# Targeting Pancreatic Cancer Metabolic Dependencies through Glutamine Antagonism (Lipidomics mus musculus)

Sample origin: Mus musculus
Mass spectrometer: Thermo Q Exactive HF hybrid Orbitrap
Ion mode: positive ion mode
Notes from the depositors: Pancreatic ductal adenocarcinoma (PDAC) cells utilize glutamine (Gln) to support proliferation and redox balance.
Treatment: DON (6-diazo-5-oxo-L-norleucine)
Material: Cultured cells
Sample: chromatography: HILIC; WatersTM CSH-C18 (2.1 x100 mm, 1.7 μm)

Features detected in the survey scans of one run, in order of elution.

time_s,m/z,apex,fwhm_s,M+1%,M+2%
1151,466.8512,4.0e4,5,-,-
1151,522.8812,4.0e4,7,-,-
1151,416.9112,3.6e4,4,-,-
1151,452.8354,3.6e4,7,-,-
1151,505.8542,3.1e4,9,-,-
1151,565.9121,3.0e4,8,28,-
1151,382.3167,2.9e4,25,-,-
1151,579.9276,2.4e4,8,-,-
1151,354.9405,2.4e4,7,-,-
1151,494.8832,2.4e4,8,-,-
1151,469.8623,1.6e4,7,-,-
1151,574.9124,1.6e4,7,-,-
1151,476.8719,1.5e4,9,-,-
1151,610.9698,1.4e4,5,-,-
1151,517.8751,1.4e4,7,-,-
1151,592.8290,1.2e4,11,-,-
1151,483.8779,1.2e4,7,-,-
1153,555.8905,1.5e5,5,14,-
1153,523.8644,1.4e5,8,15,-
1153,540.8910,9.8e4,5,14,-
1153,541.8749,8.5e4,5,20,-
1153,578.9067,5.2e4,5,-,-
1153,418.8672,4.4e4,16,-,-
1153,526.8754,3.6e4,5,-,-
1153,527.8594,3.2e4,7,-,-
1153,509.8487,2.9e4,8,-,-
1153,568.9226,2.8e4,7,-,-
1153,438.8198,2.7e4,7,-,-
1153,374.3268,2.1e4,41,29,-
1153,408.0117,2.1e4,17,-,-
1153,571.9332,2.0e4,5,-,-
1153,564.8910,2.0e4,5,-,-
1153,455.8463,1.8e4,5,-,-
1153,583.9217,1.5e4,7,-,-
1153,473.9099,1.5e4,7,-,-
1153,388.3425,1.4e4,31,-,-
1153,408.0481,1.4e4,21,-,-
1153,459.8942,1.3e4,9,-,-
1153,535.9212,1.3e4,5,-,-
1153,456.8301,1.3e4,5,-,-
